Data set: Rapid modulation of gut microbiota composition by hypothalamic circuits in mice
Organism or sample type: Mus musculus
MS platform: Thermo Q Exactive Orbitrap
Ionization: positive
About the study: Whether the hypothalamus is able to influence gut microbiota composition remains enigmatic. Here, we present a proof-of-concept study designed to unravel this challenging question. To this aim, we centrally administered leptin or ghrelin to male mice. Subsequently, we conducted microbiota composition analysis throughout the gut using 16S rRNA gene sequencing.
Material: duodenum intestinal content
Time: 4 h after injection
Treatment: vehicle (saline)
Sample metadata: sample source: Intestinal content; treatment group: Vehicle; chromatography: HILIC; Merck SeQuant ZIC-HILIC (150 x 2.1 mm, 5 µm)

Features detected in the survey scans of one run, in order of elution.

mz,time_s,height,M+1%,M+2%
445.265,144,2.7e5,-,-
353.032,144,2.5e5,-,-
392.191,144,2.4e5,-,-
202.064,144,2.3e5,-,-
394.196,144,1.3e5,-,-
176.092,144,9.2e4,-,-
234.079,144,9.0e4,-,-
366.175,144,8.8e4,-,-
448.254,144,8.5e4,-,-
468.281,144,6.8e4,-,-
257.092,144,6.4e4,-,-
528.280,144,5.6e4,-,-
100.039,144,5.2e4,-,-
834.527,144,5.2e4,-,-
548.306,144,4.8e4,-,-
142.123,144,3.7e4,-,-
371.228,148,6.7e5,16,-
359.192,148,5.5e5,-,-
180.088,148,4.6e5,-,-
514.264,148,3.9e5,-,-
360.212,148,2.6e5,-,-
486.292,148,2.5e5,-,-
304.157,148,1.8e5,-,-
376.219,148,1.8e5,-,-
287.160,148,1.6e5,-,-
463.221,148,1.6e5,-,-
264.144,148,1.5e5,-,-
812.543,148,1.2e5,-,-
417.234,148,8.9e4,-,-
450.270,148,8.6e4,-,-
374.191,148,7.8e4,-,-
123.085,151,8.5e5,-,-
544.313,151,7.9e5,31,9
388.153,151,4.1e5,-,-
403.080,151,3.3e5,-,-
304.132,151,2.9e5,-,-
161.092,151,2.2e5,-,-
369.027,151,1.6e5,-,-
593.442,151,1.6e5,-,-
434.238,151,1.6e5,-,-
557.361,151,1.5e5,-,-
232.129,151,1.2e5,-,-
383.229,151,9.9e4,-,-
385.211,151,9.2e4,-,-
85.067,151,7.4e4,-,-
294.227,151,5.9e4,-,-
413.181,151,4.6e4,-,-
640.404,151,4.1e4,-,-
550.340,151,4.0e4,-,-
74.096,154,8.2e5,-,-
524.344,154,7.5e5,-,-
256.129,154,6.0e5,-,-
272.160,154,5.5e5,-,-
484.313,154,5.1e5,24,-
540.338,154,4.6e5,32,-
83.058,154,4.6e5,-,-
431.249,154,4.4e5,25,-
147.076,154,3.5e5,-,-
443.249,154,2.9e5,-,-
129.066,154,2.3e5,-,-
185.092,154,1.9e5,-,-
680.400,154,1.7e5,38,-
140.082,154,1.3e5,-,-
461.260,154,1.2e5,-,-
223.169,154,1.1e5,-,-
81.042,154,1.1e5,-,-
573.356,154,9.9e4,-,-
235.074,154,7.6e4,-,-
106.052,154,7.3e4,-,-
626.387,154,7.0e4,-,-
642.421,154,5.1e4,-,-
502.498,154,4.5e4,-,-
86.024,154,4.3e4,-,-
339.289,154,4.1e4,-,-
227.139,154,3.7e4,-,-
556.331,154,3.6e4,-,-
276.101,157,1.0e6,-,-
512.307,157,9.8e5,-,-
385.244,157,8.4e5,-,-
529.294,157,7.7e5,34,-
788.543,157,5.7e5,43,-
505.232,157,4.5e5,-,-
226.143,157,3.6e5,-,-
332.163,157,3.3e5,-,-
790.558,157,3.3e5,44,27
411.260,157,3.2e5,-,-
276.126,157,3.0e5,-,-
303.155,157,3.0e5,-,-
769.480,157,2.8e5,-,-
375.169,157,2.5e5,-,-
202.107,157,2.3e5,-,-
442.265,157,2.2e5,-,-
146.027,157,2.2e5,-,-
344.181,157,1.8e5,-,-
93.055,157,1.7e5,-,-
387.223,157,1.6e5,-,-
348.147,157,1.5e5,-,-
284.160,157,1.5e5,-,-
315.137,157,1.3e5,-,-
152.071,157,1.3e5,-,-
337.273,157,1.2e5,-,-
429.234,157,1.1e5,-,-
114.055,157,1.1e5,-,-
566.550,157,9.9e4,-,-
318.165,157,9.0e4,-,-
231.170,157,8.5e4,-,-
786.526,157,7.8e4,-,-
364.153,157,7.8e4,-,-
378.202,157,7.3e4,-,-
318.148,157,6.8e4,-,-
483.300,157,6.8e4,-,-
130.061,157,6.6e4,-,-
134.081,157,6.5e4,-,-
225.148,157,6.3e4,-,-
501.291,157,5.7e4,-,-
742.537,157,5.7e4,-,-
176.113,157,5.4e4,-,-
267.172,157,5.2e4,-,-
130.109,157,4.9e4,-,-
203.139,157,4.3e4,-,-
76.076,157,4.1e4,-,-
199.181,157,4.0e4,-,-
165.102,157,3.5e4,-,-
300.191,161,6.8e5,17,-
222.076,161,5.5e5,-,-
189.087,161,3.8e5,-,-
534.309,161,3.7e5,27,-
147.044,161,3.3e5,-,-
150.077,161,3.1e5,-,-
139.050,161,2.6e5,-,-
628.405,161,1.3e5,-,-
118.068,161,8.3e4,-,-
340.259,161,6.8e4,-,-
180.102,161,4.8e4,-,-
89.071,161,3.7e4,-,-
483.342,164,1.7e6,28,5
510.328,164,1.3e6,28,5
466.316,164,9.1e5,30,-
498.288,164,6.7e5,28,-
152.054,164,2.7e5,-,-
513.298,164,2.7e5,27,-
132.048,164,1.7e5,-,-
309.075,164,1.7e5,-,-
367.153,164,1.4e5,-,-
282.082,164,1.1e5,-,-
292.048,164,9.6e4,-,-
191.118,164,9.1e4,-,-
297.144,164,6.4e4,-,-
548.324,164,6.3e4,-,-
494.256,164,4.3e4,-,-
182.985,164,3.7e4,-,-
132.102,167,1.7e6,-,-
416.213,167,1.3e6,20,-
130.050,167,1.2e6,-,-
184.060,167,9.0e5,7,-
498.324,167,8.3e5,28,-
433.240,167,4.3e5,-,-
316.186,167,4.0e5,17,-
294.206,167,3.9e5,-,-
350.170,167,3.4e5,-,-
308.221,167,3.3e5,23,-
346.197,167,3.1e5,-,-
526.264,167,2.6e5,-,-
388.207,167,2.5e5,-,-
171.076,167,1.6e5,-,-
245.095,167,1.6e5,-,-
507.310,167,1.3e5,-,-
718.538,167,1.3e5,-,-
189.123,167,9.8e4,-,-
212.092,167,9.4e4,-,-
540.534,167,9.1e4,-,-
273.144,167,8.4e4,-,-
746.568,167,8.3e4,-,-
166.050,167,5.7e4,-,-
171.113,167,3.8e4,-,-
162.050,171,9.3e5,-,-
145.032,171,9.3e5,-,-
659.339,171,4.5e5,-,-
162.049,171,4.3e5,-,-
482.297,171,3.5e5,-,-
428.250,171,3.3e5,20,-
201.123,171,2.5e5,-,-
83.040,171,2.4e5,-,-
162.046,171,2.1e5,-,-
228.086,171,2.0e5,-,-
403.198,171,1.2e5,-,-
175.107,171,1.2e5,-,-
627.368,171,1.1e5,-,-
615.454,171,1.1e5,-,-
514.322,171,9.4e4,-,-
327.166,171,7.3e4,-,-
83.067,171,6.1e4,-,-
83.068,171,5.2e4,-,-
401.180,171,5.0e4,-,-
251.185,171,3.5e4,-,-
325.212,174,8.7e5,-,-
168.061,174,8.0e5,-,-
644.272,174,5.5e5,-,-
675.333,174,5.5e5,37,-
167.069,174,5.3e5,11,-
